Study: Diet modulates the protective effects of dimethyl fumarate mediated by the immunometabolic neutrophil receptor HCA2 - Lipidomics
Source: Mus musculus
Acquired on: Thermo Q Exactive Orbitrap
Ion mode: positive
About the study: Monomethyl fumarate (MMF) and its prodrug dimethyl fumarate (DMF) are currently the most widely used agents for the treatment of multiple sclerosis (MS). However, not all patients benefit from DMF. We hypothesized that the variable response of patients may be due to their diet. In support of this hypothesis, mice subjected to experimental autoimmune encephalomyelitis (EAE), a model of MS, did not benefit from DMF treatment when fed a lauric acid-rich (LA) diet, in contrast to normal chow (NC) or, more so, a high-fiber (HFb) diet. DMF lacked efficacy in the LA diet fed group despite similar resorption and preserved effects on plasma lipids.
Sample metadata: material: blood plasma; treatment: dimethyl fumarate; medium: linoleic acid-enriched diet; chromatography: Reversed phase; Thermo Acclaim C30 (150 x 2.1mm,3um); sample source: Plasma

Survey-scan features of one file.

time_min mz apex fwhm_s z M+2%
1.75 636.162 3.1e5 16 1 -
1.75 411.269 2.1e5 16 - -
1.79 358.199 2.1e6 10 1 -
1.79 388.303 4.4e5 7 - -
1.79 549.332 4.1e5 12 - -
1.79 900.068 3.8e5 16 - -
1.79 681.151 3.2e5 10 - -
1.79 650.420 2.3e5 13 - -
1.81 462.256 1.0e7 10 1 4
1.81 478.230 5.1e6 10 1 6
1.81 422.264 2.6e6 10 1 -
1.81 676.195 2.3e6 12 1 43
1.81 674.199 2.0e6 12 1 -
1.81 403.183 1.0e6 10 1 -
1.81 879.540 8.0e5 8 1 -
1.81 540.363 7.0e5 10 - -
1.81 901.523 5.7e5 9 - -
1.81 484.300 5.6e5 10 1 -
1.81 697.125 5.3e5 10 - -
1.81 848.369 3.8e5 9 - -
1.81 754.475 3.8e5 22 - -
1.81 792.493 3.7e5 14 - -
1.81 680.190 2.9e5 10 - -
1.81 878.561 2.7e5 15 - -
1.81 367.243 2.7e5 10 - -
1.81 682.059 2.4e5 38 - -
1.81 798.305 2.1e5 11 - -
1.81 679.154 2.1e5 12 - -
1.81 705.312 2.1e5 11 - -
1.81 714.169 2.0e5 9 - -
1.84 807.256 3.3e5 9 1 -
1.84 703.314 2.6e5 13 - -
1.87 370.292 1.7e6 13 1 -
1.87 679.434 3.9e5 32 - -
1.87 853.326 3.0e5 13 - -
1.87 857.051 2.8e5 11 - -
1.87 337.232 2.4e5 13 - -
1.87 901.076 2.1e5 14 - -
1.89 879.063 3.1e5 14 - -
1.89 812.522 2.3e5 13 - -
1.89 562.346 2.2e5 14 - -
1.92 466.289 2.3e6 11 1 4
1.92 488.271 4.8e5 11 1 -
1.95 335.216 2.2e6 8 1 -
1.95 351.190 1.6e6 8 1 5
1.95 768.196 8.2e5 14 1 74
1.95 534.315 6.3e5 13 1 -
1.95 415.201 4.7e5 9 1 -
1.95 510.315 4.6e5 11 1 -
1.95 413.284 3.1e5 9 - -
1.95 593.301 2.6e5 9 - -
1.95 543.285 2.0e5 11 - -
1.97 766.199 4.4e5 12 1 -
2.00 439.274 1.6e6 9 - -
2.09 478.318 4.5e5 13 - -
2.11 479.321 2.5e5 10 - -
2.11 613.331 2.2e5 8 - -
2.11 846.530 2.0e5 7 - -
2.14 560.331 9.0e5 13 1 -
2.14 536.331 8.1e5 12 1 -
2.14 588.302 6.9e5 8 - -
2.14 305.245 6.5e5 9 - -
2.14 514.288 5.9e5 8 - -
2.14 968.842 3.2e5 6 - -
2.14 860.201 2.9e5 6 - -
2.14 722.453 2.7e5 8 - -
2.14 716.374 2.5e5 6 - -
2.14 862.199 2.4e5 9 - -
2.14 293.209 2.4e5 8 - -
2.14 306.249 2.3e5 6 - -
2.14 766.728 2.0e5 6 - -
2.16 566.321 4.0e6 10 1 5
2.16 564.302 2.2e6 10 1 -
2.16 394.329 2.0e6 10 1 -
2.16 580.276 9.0e5 9 1 -
2.16 505.230 7.7e5 8 - -
2.16 936.581 3.3e5 9 - -
2.16 892.807 3.1e5 8 - -
2.16 459.353 3.1e5 6 - -
2.16 745.471 2.6e5 8 - -
2.16 756.952 2.1e5 24 - -
2.16 848.025 2.0e5 8 - -
2.20 372.308 7.4e6 10 1 -
2.20 492.306 1.6e6 16 - -
2.24 556.277 1.6e6 13 - -
2.24 739.492 1.1e6 12 - -
2.26 540.303 5.8e6 15 1 -
2.26 481.230 2.0e6 12 - -
2.26 835.288 9.7e5 9 - -
2.31 957.586 1.3e7 8 1 -
2.31 450.295 1.0e7 13 1 -
2.31 506.261 6.4e6 15 1 -
2.31 431.214 6.3e6 10 1 -
2.31 1007.601 4.8e6 8 1 -
2.31 500.310 1.5e6 10 - -
2.31 558.274 8.1e5 9 - -
2.31 361.271 7.2e5 12 - -
2.34 983.601 1.1e7 9 1 -
2.34 985.617 5.6e6 8 1 -
2.34 1057.616 4.7e6 9 - -
2.34 603.289 3.2e6 10 - -
2.34 398.324 2.6e6 10 - -
2.34 621.300 2.2e6 10 - -
2.34 506.321 1.6e6 13 - -
2.34 903.309 1.4e6 10 - -
2.34 471.265 1.3e6 8 - -
2.34 530.321 1.1e6 6 - -
2.36 1033.617 5.1e6 6 1 -
2.36 606.292 2.8e6 13 - -
2.36 884.553 1.3e6 9 - -
2.41 590.318 1.1e7 13 1 -
2.41 1009.616 1.0e7 11 1 -
2.41 1083.632 9.9e6 9 1 -
2.41 532.277 4.4e6 11 - -
2.41 457.229 3.9e6 11 - -
2.46 476.311 1.2e7 11 1 -
2.46 1135.666 6.6e6 10 1 -
2.46 531.245 2.3e6 9 - -
2.46 855.200 1.9e6 7 - -
2.48 1109.648 9.0e6 11 - -
2.48 1059.633 8.2e6 12 1 -
2.48 512.332 5.2e6 12 - -
2.48 550.326 4.3e6 12 - -
2.52 566.318 1.1e7 16 1 -
2.57 526.289 4.0e6 11 - -
2.60 1604.975 6.4e6 8 1 -
2.63 502.289 1.1e7 14 - -
2.63 1558.993 7.6e6 8 1 -
2.63 1021.620 5.1e6 10 1 -
2.63 454.326 2.5e6 11 - -
2.67 1580.977 1.1e7 12 1 57
2.67 1001.651 7.5e6 10 - -
2.67 1077.621 7.4e6 14 1 -
2.70 1333.812 3.9e6 13 - -
2.70 756.226 3.6e6 31 - -
2.73 974.599 4.8e6 7 - -
2.76 478.289 9.4e6 13 1 -
2.76 712.702 3.2e6 18 - -
2.76 399.207 3.2e6 9 - -
2.76 733.963 2.8e6 16 - -
2.79 483.245 1.1e7 17 1 -
2.79 558.291 7.2e6 13 - -
2.79 1027.665 4.3e6 11 - -
2.83 800.252 4.3e6 12 - -
2.83 987.617 2.8e6 24 - -
2.83 690.187 2.6e6 14 - -
2.83 856.544 2.0e6 14 - -
2.85 1037.647 1.3e7 8 - -
2.85 789.496 2.8e6 10 - -
2.85 767.231 2.8e6 12 2 -
2.85 1053.678 2.3e6 10 - -
2.85 701.194 2.1e6 16 - -
2.85 1075.663 1.3e6 8 - -
2.89 1115.695 9.4e6 8 1 -
2.89 723.208 4.6e6 10 - -
2.89 1137.677 4.4e6 8 - -
2.89 944.596 3.2e6 8 - -
2.89 886.566 2.5e6 19 - -
2.92 592.333 1.1e7 12 - -
2.92 528.341 8.1e6 21 - -
2.92 1113.677 7.0e6 14 - -
2.92 400.339 6.6e6 8 - -
2.92 913.904 5.7e6 24 3 -
2.92 884.554 5.1e6 28 - -
2.92 943.255 5.0e6 14 3 -
2.92 973.275 4.1e6 19 - -
2.92 745.220 4.0e6 21 - -
2.92 957.930 3.5e6 10 - -
2.92 915.917 3.3e6 11 - -
2.92 723.458 3.3e6 16 - -
2.92 972.604 3.2e6 20 - -
2.92 958.601 3.2e6 21 - -
2.92 778.239 2.5e6 17 - -
2.92 987.280 1.7e6 12 - -
2.96 928.914 8.2e6 22 1 -
2.96 885.222 7.8e6 24 - -
2.96 459.245 6.7e6 23 - -
2.96 534.292 5.9e6 14 - -
2.96 869.878 5.7e6 32 - -
2.96 929.250 5.7e6 25 1 -
2.96 734.213 4.6e6 11 2 -
2.96 767.484 4.0e6 29 - -
2.96 800.505 3.9e6 17 - -
2.96 871.219 3.3e6 27 - -
3.07 899.228 8.1e6 24 3 -
3.07 426.354 5.9e6 12 - -
3.07 900.231 5.0e6 15 3 -
3.07 958.264 4.8e6 21 - -
3.12 1508.975 1.4e7 9 1 -
3.12 855.537 9.5e6 24 3 -
3.12 884.888 8.5e6 29 - -
3.12 1486.994 7.9e6 9 - -
3.12 928.578 7.7e6 8 - -
3.12 899.898 7.0e6 24 - -
3.12 871.555 4.4e6 17 - -
3.12 825.852 3.6e6 25 3 -
3.12 811.176 3.2e6 26 - -
3.12 915.583 2.6e6 20 - -
3.12 944.933 2.6e6 19 - -
3.16 840.527 8.1e6 32 3 -
3.16 870.213 6.7e6 37 - -
3.16 885.556 4.3e6 27 - -
3.18 1534.991 1.1e7 12 1 -
3.18 572.366 8.9e6 10 - -
3.18 879.212 4.2e6 19 - -
3.23 454.289 1.3e7 10 - -
3.23 1561.004 6.7e6 14 1 -
3.23 796.835 3.3e6 18 - -
3.26 528.389 8.9e6 10 - -
3.26 1565.037 6.6e6 8 - -
3.26 811.845 4.8e6 32 - -
3.29 1587.023 1.2e7 9 1 -
3.29 1326.351 4.5e6 7 2 -
3.29 975.633 3.4e6 9 - -
3.29 747.816 2.8e6 17 - -
3.32 718.465 6.4e6 20 - -
3.32 1066.181 6.2e6 9 - -
3.32 733.475 4.9e6 17 3 -
3.32 1072.720 3.8e6 15 - -
3.35 487.348 6.3e6 15 - -
3.35 1002.645 3.9e6 15 - -
3.38 480.305 1.1e7 11 1 -
3.38 540.362 7.5e6 9 1 -
3.38 1024.652 2.5e6 13 2 -
3.38 1047.169 2.0e6 7 - -
3.41 485.260 1.1e7 19 1 -
3.41 1069.713 1.0e7 8 1 19
3.41 718.800 8.3e6 7 - -
3.41 560.307 5.7e6 15 - -
3.41 703.790 5.4e6 14 3 -
3.41 690.118 3.4e6 9 - -
3.44 980.629 4.3e6 16 2 -
3.44 733.140 2.9e6 9 - -
3.44 848.509 2.2e6 9 - -
3.44 862.051 1.5e6 17 - -
3.47 659.764 1.2e7 15 3 -
3.47 914.590 1.1e7 16 2 -
3.47 645.089 1.1e7 13 3 -
3.47 936.603 1.0e7 16 2 -
3.47 1091.694 9.5e6 9 1 25
3.47 674.439 7.6e6 16 3 -
3.47 518.318 5.5e6 18 1 -
3.47 958.616 5.3e6 13 2 -
3.47 689.115 5.3e6 15 3 -
3.47 719.134 2.7e6 14 - -
3.47 459.244 2.1e6 17 - -
3.47 826.997 1.8e6 13 - -
3.47 795.967 1.3e6 9 - -
3.51 630.413 9.4e6 14 3 -
3.51 480.341 6.5e6 11 1 -
3.51 511.275 3.4e6 12 1 -
3.51 862.553 2.9e6 9 - -
3.51 586.323 2.7e6 7 - -
3.51 804.482 2.1e6 11 2 -
3.51 818.025 1.6e6 15 2 -
3.51 836.045 1.6e6 9 - -
3.51 928.591 1.4e6 12 - -
3.51 598.382 1.0e6 10 - -
3.51 773.954 1.0e6 9 - -
3.55 615.738 9.2e6 12 3 -
3.55 601.062 6.7e6 12 3 -
3.55 586.387 3.4e6 15 3 -
3.55 840.038 1.8e6 13 1 -
3.55 1051.697 1.3e6 11 - -
3.60 804.525 1.1e7 18 2 -
3.60 445.265 2.9e6 11 1 -
3.60 571.712 2.6e6 13 3 -
3.60 796.012 1.8e6 15 1 -
3.60 774.500 1.5e6 13 - -
3.60 566.376 1.1e6 13 - -
3.60 548.309 9.9e5 13 - -
3.60 1163.532 8.1e5 10 - -
3.60 1137.516 7.3e5 13 - -
3.64 532.333 7.6e6 13 1 -
3.64 782.513 6.3e6 16 2 -
3.64 473.260 2.0e6 13 - -
3.64 492.341 1.6e6 10 - -
3.64 751.986 1.1e6 13 2 -
3.64 438.295 1.0e6 10 - -
3.69 760.500 4.4e6 15 2 -
3.69 738.487 2.4e6 18 2 -
3.69 614.177 1.4e6 15 1 -
3.72 536.367 1.1e7 13 1 5
3.72 583.320 3.9e6 12 - -
3.72 530.354 3.7e6 15 1 -
3.72 556.393 3.5e6 10 - -
3.72 676.229 2.0e6 18 1 -
3.72 558.349 1.8e6 13 - -
3.72 716.474 1.4e6 13 2 -
3.72 471.281 1.2e6 10 - -
3.72 657.199 6.9e5 15 - -
3.72 775.002 6.9e5 15 - -
3.77 554.172 6.8e6 8 - -
3.77 371.098 5.5e6 8 - -
3.77 601.330 3.2e6 13 - -
3.77 694.461 6.4e5 10 - -
3.85 574.383 1.0e7 12 1 -
3.85 1139.532 6.5e6 13 - -
3.85 428.370 4.3e6 9 - -
3.85 1067.694 3.1e6 9 - -
3.85 808.530 2.4e6 8 - -
3.89 562.323 1.0e7 13 1 -
3.89 650.435 6.5e6 10 - -
3.89 1137.696 4.9e6 13 - -
3.89 614.336 4.8e6 8 - -
3.89 341.302 2.7e6 24 - -
3.89 672.416 1.7e6 9 - -
3.89 596.364 1.5e6 14 - -
3.97 1070.212 1.0e7 15 1 -
3.97 1331.389 9.7e6 10 2 -
3.97 2117.427 7.2e6 7 - -
3.97 1366.387 3.6e6 16 - -
3.97 1019.697 2.6e6 18 - -
3.99 1085.682 5.6e6 13 1 -
4.03 1596.076 5.6e6 10 - -
4.05 1095.726 7.4e6 8 - -
4.05 1365.883 2.8e6 12 - -
4.09 532.373 3.7e6 7 - -
4.11 808.028 3.5e6 21 - -
4.14 572.364 7.9e6 9 1 -
4.16 594.408 1.0e7 9 1 11
4.16 614.336 2.4e6 7 - -
4.16 563.327 1.9e6 7 - -
4.16 513.292 1.6e6 4 - -
4.16 544.334 1.4e6 13 - -
4.19 616.390 3.5e6 7 1 -
4.19 526.285 1.1e6 6 - -
4.21 576.398 2.4e6 11 1 -
4.21 497.339 1.0e6 20 - -
4.21 617.461 9.2e5 19 - -
4.21 913.332 8.3e5 7 - -
4.21 266.171 7.7e5 7 - -
4.24 408.305 2.1e6 7 1 -
4.24 793.622 1.8e6 6 - -
4.24 362.300 8.8e5 9 - -
4.24 424.279 8.7e5 7 - -
4.24 406.290 8.0e5 7 - -
4.24 771.640 7.0e5 7 - -
4.24 598.380 5.6e5 7 - -
4.26 628.190 4.3e6 8 1 44
4.26 371.098 3.6e5 6 - -
4.26 366.216 3.2e5 6 - -
4.26 694.461 2.9e5 8 - -
4.26 996.668 2.8e5 8 - -
4.28 585.267 3.4e6 8 1 9
4.28 607.249 9.4e5 8 1 -
4.28 299.136 8.3e5 8 - -
4.28 1130.609 4.7e5 6 1 -
4.28 651.212 4.6e5 6 - -
4.28 1018.681 3.3e5 12 - -
4.28 480.378 3.0e5 6 - -
4.28 355.067 2.8e5 6 - -
4.31 508.373 1.5e6 10 1 -
4.31 653.482 8.8e5 9 1 -
4.31 629.229 4.5e5 9 1 -
4.31 530.354 2.4e5 6 - -
4.31 675.464 2.3e5 6 - -
4.31 953.144 2.1e5 15 - -
4.34 664.450 5.4e5 11 1 -
4.34 440.289 4.5e5 9 - -
4.34 576.338 3.9e5 12 - -
4.34 707.502 2.6e5 11 - -
4.34 732.475 2.4e5 9 - -
4.34 620.425 2.0e5 14 - -
4.37 560.365 3.9e6 12 1 6
4.37 532.370 1.9e6 10 1 -
4.37 501.292 8.3e5 19 1 -
4.37 473.297 6.2e5 12 1 -
4.37 520.373 4.8e5 12 - -
4.41 771.641 2.0e6 7 1 -
4.41 602.414 1.5e6 10 1 -
4.41 431.381 1.5e6 10 1 -
4.41 536.404 1.1e6 12 1 -
4.41 466.326 1.0e6 9 - -
4.41 266.171 8.3e5 10 - -
4.41 489.310 4.9e5 10 - -
4.41 469.310 4.4e5 14 1 -
4.41 511.292 4.0e5 9 - -
4.41 250.176 3.8e5 10 - -
4.41 896.609 3.3e5 9 - -
4.41 628.352 2.5e5 10 - -
4.44 793.623 4.9e6 9 1 15
4.44 710.193 2.2e6 9 1 42
4.44 362.300 1.2e6 10 - -
4.44 564.399 3.7e5 18 1 -
4.44 409.309 2.9e5 10 - -
4.44 643.477 2.8e5 10 - -
4.44 715.149 2.7e5 15 - -
4.44 334.306 2.2e5 12 - -
4.49 584.425 1.5e6 11 1 8
4.49 637.488 5.8e5 9 1 -
4.49 468.342 2.7e5 13 - -
4.51 678.467 2.8e6 11 1 12
4.51 700.449 4.3e5 11 1 -
4.51 652.451 2.9e5 9 1 -
4.51 606.407 2.8e5 11 1 -
4.51 788.605 2.1e5 6 - -
4.54 719.566 3.2e5 15 1 -
4.56 672.462 1.6e6 12 1 9
4.56 650.480 6.8e5 9 1 -
